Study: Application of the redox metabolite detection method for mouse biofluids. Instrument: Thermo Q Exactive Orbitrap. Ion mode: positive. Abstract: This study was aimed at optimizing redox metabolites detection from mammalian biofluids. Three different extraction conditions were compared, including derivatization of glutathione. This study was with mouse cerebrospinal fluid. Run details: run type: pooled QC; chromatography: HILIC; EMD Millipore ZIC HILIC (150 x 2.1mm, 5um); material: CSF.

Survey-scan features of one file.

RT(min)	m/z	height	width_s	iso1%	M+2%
1.80	346.310	2.2e4	20	-	-
1.80	172.141	2.1e4	14	-	-
1.80	322.258	2.1e4	9	-	-
1.80	278.247	2.1e4	17	-	-
1.80	934.874	1.9e4	21	-	-
1.83	613.181	2.4e4	32	-	-
1.83	144.065	1.9e4	21	-	-
1.85	924.267	2.3e4	12	-	-
1.85	422.383	1.9e4	9	-	-
1.88	556.441	2.6e4	97	-	-
1.90	138.055	2.8e4	56	-	-
1.90	474.009	2.8e4	9	-	-
1.90	872.767	2.0e4	20	-	-
1.90	211.200	1.9e4	17	-	-
1.90	417.040	1.8e4	23	-	-
1.93	428.021	2.7e4	8	-	-
1.93	638.570	1.8e4	11	-	-
1.95	369.351	2.9e4	41	-	-
1.95	87.044	2.1e4	29	-	-
1.98	654.565	3.1e4	130	-	-
1.98	832.238	2.6e4	32	-	-
1.98	898.781	2.3e4	21	-	-
1.98	332.999	2.3e4	48	-	-
1.98	145.122	2.1e4	32	-	-
2.00	404.235	3.2e4	15	-	-
2.00	111.055	2.1e4	20	-	-
2.00	251.070	2.0e4	11	-	-
2.00	510.311	2.0e4	11	-	-
2.00	439.382	1.8e4	17	-	-
2.03	358.201	2.9e4	103	-	-
2.03	235.154	2.4e4	86	-	-
2.05	338.341	2.5e4	8	-	-
2.05	230.175	1.9e4	11	-	-
2.05	221.138	1.8e4	6	-	-
2.05	275.163	1.7e4	11	-	-
2.08	866.810	2.7e4	35	-	-
2.08	239.127	2.5e4	14	-	-
2.10	621.438	2.7e4	53	-	-
2.10	273.253	2.4e4	39	-	-
2.10	833.239	1.9e4	23	-	-
2.13	181.122	3.1e4	112	-	-
2.13	193.170	2.4e4	33	-	-
2.13	170.117	2.0e4	27	-	-
2.13	118.086	2.0e4	32	-	-
2.13	128.071	1.8e4	20	-	-
2.15	358.979	2.7e4	14	-	-
2.15	118.065	2.5e4	33	-	-
2.15	234.148	2.3e4	12	-	-
2.15	422.384	1.7e4	11	-	-
2.18	200.201	2.9e4	44	-	-
2.18	333.299	2.4e4	29	-	-
2.18	411.178	2.4e4	17	-	-
2.18	224.185	2.4e4	51	-	-
2.18	157.086	1.8e4	12	-	-
2.20	239.096	3.1e4	11	-	-
2.20	213.185	2.7e4	12	-	-
2.20	175.112	2.6e4	127	-	-
2.20	199.217	2.3e4	15	-	-
2.20	148.060	2.2e4	27	-	-
2.20	220.133	2.1e4	18	-	-
2.23	138.091	2.8e4	115	-	-
2.23	574.494	2.2e4	20	-	-
2.23	154.086	2.1e4	11	-	-
2.23	304.899	2.0e4	12	-	-
2.23	417.376	1.8e4	18	-	-
2.25	266.914	3.0e4	24	-	-
2.25	249.115	2.9e4	11	-	-
2.25	890.813	2.7e4	100	-	-
2.25	449.293	2.5e4	27	-	-
2.25	322.258	2.5e4	20	-	-
2.25	91.054	2.1e4	23	-	-
2.25	140.107	2.1e4	17	-	-
2.25	337.143	2.1e4	14	-	-
2.25	832.237	2.0e4	6	-	-
2.28	99.055	2.5e4	87	-	-
2.28	181.059	2.5e4	11	-	-
2.28	535.264	2.4e4	103	-	-
2.28	314.146	2.3e4	9	-	-
2.28	657.584	2.2e4	35	-	-
2.30	405.299	3.0e4	51	-	-
2.30	116.016	2.1e4	17	-	-
2.30	165.091	1.8e4	29	-	-
2.30	629.552	1.8e4	18	-	-
2.33	212.164	3.1e4	26	-	-
2.33	229.199	2.5e4	102	-	-
2.33	326.146	1.9e4	18	-	-
2.35	410.185	2.6e4	18	-	-
2.35	149.013	1.9e4	9	-	-
2.38	252.159	3.0e4	91	-	-
2.38	251.084	2.5e4	8	-	-
2.38	198.112	2.3e4	44	-	-
2.38	251.070	2.0e4	32	-	-
2.38	227.200	1.7e4	11	-	-
2.40	169.086	2.3e4	23	-	-
2.40	137.096	1.7e4	9	-	-
2.43	533.387	3.0e4	230	-	-
2.43	370.431	2.8e4	38	-	-
2.43	242.284	2.0e4	26	-	-
2.43	293.195	1.9e4	12	-	-
2.43	149.074	1.8e4	27	-	-
